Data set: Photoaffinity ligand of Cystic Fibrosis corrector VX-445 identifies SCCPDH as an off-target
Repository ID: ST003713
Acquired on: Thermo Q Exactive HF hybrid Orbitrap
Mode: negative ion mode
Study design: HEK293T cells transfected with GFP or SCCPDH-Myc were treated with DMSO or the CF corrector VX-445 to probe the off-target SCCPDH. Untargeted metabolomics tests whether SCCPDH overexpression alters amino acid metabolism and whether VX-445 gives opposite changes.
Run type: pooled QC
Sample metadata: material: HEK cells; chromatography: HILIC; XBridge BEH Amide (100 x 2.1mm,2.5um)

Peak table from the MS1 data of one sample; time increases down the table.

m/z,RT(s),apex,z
106.0405,122,1.1e5,-
231.9432,122,4.9e4,-
106.0405,123,2.2e5,-
89.0244,123,1.7e5,-
213.9163,123,6.8e4,-
310.9669,123,4.2e4,-
168.8864,124,1.0e5,-
170.8835,124,3.3e4,-
216.8766,124,1.5e5,-
122.8934,124,1.1e5,-
224.9086,124,3.1e4,-
106.0406,125,5.5e4,-
124.8904,125,3.4e4,-
212.8843,125,3.3e4,-
132.8671,126,1.7e5,-
197.8076,126,4.5e4,-
400.0145,126,5.4e4,-
398.0143,127,3.5e4,-
181.0502,127,9.4e4,-
187.8606,127,7.0e4,-
195.8105,127,3.6e4,-
106.0407,127,2.0e5,-
189.8576,127,4.7e4,-
370.9953,127,3.1e4,-
80.9652,127,3.8e4,-
303.0812,128,6.5e4,-
188.0924,128,1.5e5,-
307.0956,128,4.6e4,-
322.0773,128,3.2e4,-
437.2143,128,1.1e5,1
146.0816,128,4.0e4,-
88.0404,128,3.9e4,-
332.0967,128,3.1e4,-
105.0167,128,1.6e5,-
286.0911,129,5.6e4,-
445.2002,129,3.7e4,-
106.0406,129,1.1e5,-
287.1106,129,4.4e4,-
152.1162,129,3.2e4,-
243.1034,129,8.0e4,1
332.1137,129,6.7e4,1
288.1069,130,8.4e4,-
331.1176,130,5.0e4,-
87.0087,131,3.9e4,-
130.0165,132,1.4e5,-
135.0099,132,1.2e5,-
220.0291,133,4.2e4,-
300.9037,133,3.1e4,-
177.0188,133,7.4e4,-
276.0195,133,3.7e4,-
176.0382,133,1.6e5,1
219.0270,133,9.5e4,-
246.0260,134,7.0e4,-
233.0090,134,1.6e5,-
103.0398,134,8.9e4,-
247.0222,134,5.0e4,-
217.0501,134,4.7e4,-
216.0539,134,4.3e4,-
206.0174,134,3.4e4,-
135.0099,134,1.3e5,-
132.0150,134,1.1e5,-
247.0283,134,1.0e5,-
174.0236,134,5.0e4,-
116.9993,134,3.8e4,-
218.0309,135,1.3e5,1
166.0504,135,9.9e4,1
263.0345,135,6.8e4,-
106.0406,135,6.2e4,-
245.0298,135,3.4e4,-
131.0129,135,2.3e5,-
262.0382,135,1.1e5,-
201.0225,135,6.5e4,-
176.0226,135,5.0e4,-
306.0454,135,4.0e4,-
221.0258,135,5.4e4,-
231.0161,135,3.3e4,-
202.0189,136,1.7e5,-
130.0165,136,1.7e5,-
232.0124,136,1.4e5,-
157.0151,136,9.8e4,-
133.0114,136,2.3e5,-
203.0153,136,1.6e5,-
526.1659,136,1.6e5,1
151.0221,136,8.1e4,-
217.0346,136,6.8e4,-
261.0419,136,6.6e4,-
277.0164,136,3.4e4,-
207.0176,136,3.2e4,-
135.0099,137,1.3e5,-
89.0052,137,1.2e5,-
175.0199,137,4.9e4,-
220.0289,137,4.3e4,-
129.0202,137,4.3e4,-
103.0242,137,4.3e4,-
137.0349,137,3.4e4,-
573.3911,137,1.7e5,1
150.0257,138,4.2e4,-
131.0132,138,1.7e5,-
116.0345,138,8.4e4,-
220.0281,138,3.7e4,-
89.0244,139,1.8e5,-
231.0296,139,1.1e5,-
135.0099,139,1.1e5,-
221.0263,139,4.0e4,-
124.1212,140,6.1e4,-
230.0331,140,9.2e4,-
117.0185,140,9.6e4,-
106.0406,141,1.4e5,-
179.0142,142,5.9e4,-
203.0546,143,3.1e4,-
162.8385,143,4.1e4,-
132.0122,143,3.5e4,-
135.0099,144,8.0e4,-
133.0086,144,4.0e4,-
160.9349,144,4.8e4,-
178.0178,144,4.8e4,-
160.8414,145,4.4e4,-
171.0465,145,3.1e4,-
173.0450,145,6.8e4,-
201.0417,145,7.7e4,-
171.9463,145,4.6e4,-
246.0453,145,3.9e4,-
247.0416,145,3.7e4,-
159.0270,145,1.4e5,-
133.0306,145,9.1e4,-
158.0307,145,7.3e4,-
237.0050,145,6.9e4,-
177.0376,145,6.2e4,-
179.0335,145,4.2e4,-
236.0086,145,4.1e4,-
259.0439,145,3.1e4,-
275.0561,146,7.0e4,-
274.0597,146,6.2e4,-
83.0250,146,5.3e4,-
231.0487,146,3.7e4,-
232.9352,146,3.4e4,-
109.0399,146,3.2e4,-
233.0443,146,1.6e5,-
99.9256,147,5.2e4,-
324.9927,147,4.3e4,-
335.0139,147,3.6e4,-
223.0196,147,3.6e4,-
483.0089,147,3.8e4,-
133.0498,147,3.6e4,-
232.0479,147,7.6e4,-
473.0058,147,6.3e4,-
375.0911,147,8.2e4,-
273.0167,147,6.8e4,-
130.9917,147,6.4e4,-
389.0057,147,5.2e4,-
94.9950,147,5.2e4,-
447.1841,148,1.0e5,-
89.2315,148,1.6e5,-
145.0499,148,1.3e5,-
192.9976,148,1.3e5,-
157.0111,148,1.1e5,-
160.0293,148,1.5e5,-
448.1808,149,1.9e5,-
760.5144,149,1.7e5,-
221.0120,149,1.4e5,-
387.0263,149,7.8e4,-
88.8183,149,1.7e5,-
188.0487,150,1.2e5,-
234.9756,150,1.1e5,-
188.9487,150,9.4e4,-
786.5300,150,8.6e4,-
355.0200,150,7.3e4,-
117.0185,150,7.3e4,-
341.0042,151,9.6e4,-
325.0079,151,7.9e4,-
885.5517,151,1.5e5,1
373.0105,151,9.3e4,-
339.0084,151,1.0e5,-
351.0083,151,7.1e4,-
89.2323,151,1.5e5,-
259.0011,151,1.1e5,-
134.0299,152,7.5e4,-
229.9522,152,1.1e5,-
788.5459,152,1.0e5,-
423.0085,152,7.8e4,-
319.0021,152,7.2e4,-
88.8172,152,1.9e5,-
103.0034,152,1.3e5,-
252.0877,152,9.4e4,-
174.0589,152,7.6e4,-
337.0295,152,5.1e4,-
144.9586,153,6.9e4,-
358.9952,153,5.4e4,-
336.9930,153,5.1e4,-
130.9918,154,8.2e4,-
99.9257,154,7.7e4,-
437.0231,154,6.3e4,-
374.9896,154,5.5e4,-
469.0297,154,5.1e4,-
135.0263,154,2.1e5,-
88.9674,154,8.4e4,-
187.0884,154,3.3e4,-
150.0553,154,6.4e4,-
449.0060,154,5.5e4,-
349.0122,154,5.5e4,-
389.0055,154,5.3e4,-
483.0090,154,5.2e4,-
160.8415,154,4.1e4,-
449.0236,154,3.7e4,-
391.0017,154,5.9e4,-
385.0105,154,5.1e4,-
505.0119,154,5.0e4,-
405.0169,155,9.1e4,-
455.0143,155,6.1e4,-
276.9918,155,5.8e4,-
250.9948,155,5.4e4,-
401.0054,155,5.2e4,-
487.0206,155,5.2e4,-
371.0146,155,5.2e4,-
332.9992,155,5.2e4,-
447.0274,155,4.6e4,-
354.9836,155,3.4e4,-
218.9883,155,4.7e4,-
168.0660,155,1.9e5,-
887.5660,155,1.0e5,1
473.0050,156,4.5e4,-
403.0209,156,3.7e4,-
235.9258,156,3.5e4,-
196.0722,156,6.6e4,-
485.0244,156,4.7e4,-
451.0024,156,4.3e4,-
453.0182,156,4.0e4,-
361.0114,156,3.7e4,-
91.0308,156,3.5e4,-
495.0281,156,3.3e4,-
452.9994,156,4.9e4,-
300.9921,156,3.6e4,-
555.0082,156,3.1e4,-
155.9513,157,9.6e4,-
353.0047,157,5.6e4,-
222.9996,157,4.2e4,-
382.9967,157,3.6e4,-
271.0014,157,3.4e4,-
331.0222,157,3.3e4,-
182.9872,157,3.3e4,-
428.9996,157,3.1e4,-
194.9881,157,4.8e4,-
427.0035,157,4.2e4,-
519.0274,157,3.6e4,-
443.0153,157,3.5e4,-
445.0312,157,3.1e4,-
80.9168,157,1.2e5,-
78.9188,157,1.1e5,-
320.9982,157,4.9e4,-
288.9856,157,4.8e4,-
463.0219,157,4.5e4,-
324.9931,157,4.4e4,-
236.9711,157,4.0e4,-
513.0186,157,3.8e4,-
335.0139,157,3.8e4,-
471.0091,157,3.7e4,-
467.0142,157,3.7e4,-
264.9913,157,3.7e4,-
315.0083,157,3.4e4,-
190.9929,157,3.3e4,-
188.9974,158,5.3e4,-
307.0023,158,5.1e4,-
189.0404,158,4.1e4,-
370.9949,158,4.0e4,-
447.0094,158,3.9e4,-
547.0217,158,3.7e4,-
477.0184,158,3.3e4,-
238.9949,158,3.1e4,-
346.9955,158,3.1e4,-
419.0328,158,5.0e4,-
244.9854,158,3.6e4,-
527.0162,158,3.1e4,-
186.9983,158,4.6e4,-
415.0213,158,4.6e4,-
497.0066,158,3.4e4,-
162.9817,159,4.0e4,-
501.0371,159,3.2e4,-
316.9866,159,3.6e4,-
220.7665,159,5.2e4,-
99.0452,159,3.4e4,-
259.0631,159,3.7e4,-
445.0124,160,3.4e4,-
281.0050,160,3.2e4,-
495.0087,160,3.1e4,-
85.0294,160,1.2e5,-
111.0080,160,8.4e4,-
88.8174,160,9.5e4,-
89.2319,160,7.9e4,-
304.9868,160,3.8e4,-
415.0032,160,3.6e4,-
369.0356,160,3.6e4,-
440.9991,160,3.4e4,-
421.0120,161,4.1e4,-
326.9892,161,3.8e4,-
386.9901,161,3.1e4,-
861.5522,161,1.3e5,-
111.0080,161,8.5e4,-
435.0076,161,3.5e4,-
89.0398,161,1.3e5,-
80.9166,161,1.1e5,-
224.7627,161,7.4e4,-
419.0149,161,3.5e4,-
343.0013,161,3.3e4,-
222.7646,161,9.7e4,-
889.5805,162,4.5e4,-
451.0394,162,4.5e4,-
481.0126,162,4.3e4,-
244.9684,162,4.2e4,-
452.9996,162,3.6e4,-
529.0310,162,3.3e4,-
365.0049,162,3.3e4,-
83.0251,162,4.6e4,-
387.0092,162,3.5e4,-
353.0241,162,3.3e4,-
89.0142,162,3.5e4,-
212.9975,162,3.1e4,-
89.0330,162,3.5e4,-
499.0216,163,3.5e4,-
313.0114,163,3.2e4,-
862.5554,163,8.0e4,-
262.9943,163,3.4e4,-
408.9927,163,3.1e4,-
206.7887,163,7.1e4,-
305.0231,163,5.3e4,-
431.0155,163,3.9e4,-
503.0156,163,3.7e4,-
274.9962,163,3.5e4,-
80.9168,164,1.1e5,-
257.0050,164,3.6e4,-
331.0023,164,3.2e4,-
385.0112,164,4.4e4,-
449.0239,164,3.2e4,-
180.8124,164,5.7e4,-
204.7911,164,4.6e4,-
365.0239,164,3.7e4,-
289.0113,164,4.2e4,-
106.0405,165,1.1e5,-
142.9918,165,3.7e4,-
461.0064,165,3.4e4,-
296.9983,165,3.4e4,-
78.9188,165,6.0e4,-
223.0196,165,3.4e4,-
384.9939,165,3.3e4,-
525.0191,165,3.2e4,-
368.9992,165,5.3e4,-
417.0174,165,3.8e4,-
305.0037,165,3.2e4,-
835.5365,166,1.3e5,-
178.8147,166,1.0e5,-
864.5712,166,7.8e4,-
413.0252,166,3.3e4,-
176.8168,166,7.2e4,-
321.0177,167,3.6e4,-
380.9993,167,3.5e4,-
363.0085,167,3.4e4,-
863.5678,167,1.5e5,-
106.0404,167,9.9e4,-
344.9948,167,5.7e4,-
242.0646,167,4.7e4,-
300.9921,167,4.1e4,-
355.0019,167,3.2e4,-
268.9856,167,3.2e4,-
190.0605,167,4.7e4,-
437.0061,168,3.3e4,-
433.0118,168,4.5e4,-
284.9995,168,4.2e4,-
308.9983,168,7.6e4,-
547.0220,168,3.2e4,-
367.0030,168,5.2e4,-
233.0041,168,3.7e4,-
132.8671,169,1.3e5,-
836.5396,169,6.9e4,-
145.0499,169,4.7e4,-
228.9659,169,9.7e4,-
89.0399,170,5.9e4,-
282.9535,170,3.2e4,-
140.9855,170,4.6e4,-
188.0607,171,1.7e5,-
337.0089,171,6.3e4,-
187.9414,171,6.2e4,-
406.9965,171,3.3e4,-
439.0026,171,3.2e4,-
160.8414,173,1.9e5,-
135.0498,173,4.7e4,-
224.0787,173,3.6e4,-
89.0399,173,5.2e4,-
132.8671,174,1.7e5,-
162.8385,174,1.6e5,-
313.0520,174,3.7e4,-
178.9199,175,6.7e4,-
187.8605,175,5.5e4,-
189.8576,175,3.7e4,-
164.8355,176,6.4e4,-
162.0224,177,8.5e4,-
106.0405,177,1.1e5,-
301.0477,178,3.5e4,-
189.0334,178,1.8e5,-
155.0455,178,5.5e4,-
265.0831,180,1.1e5,-
135.0305,182,8.7e4,-
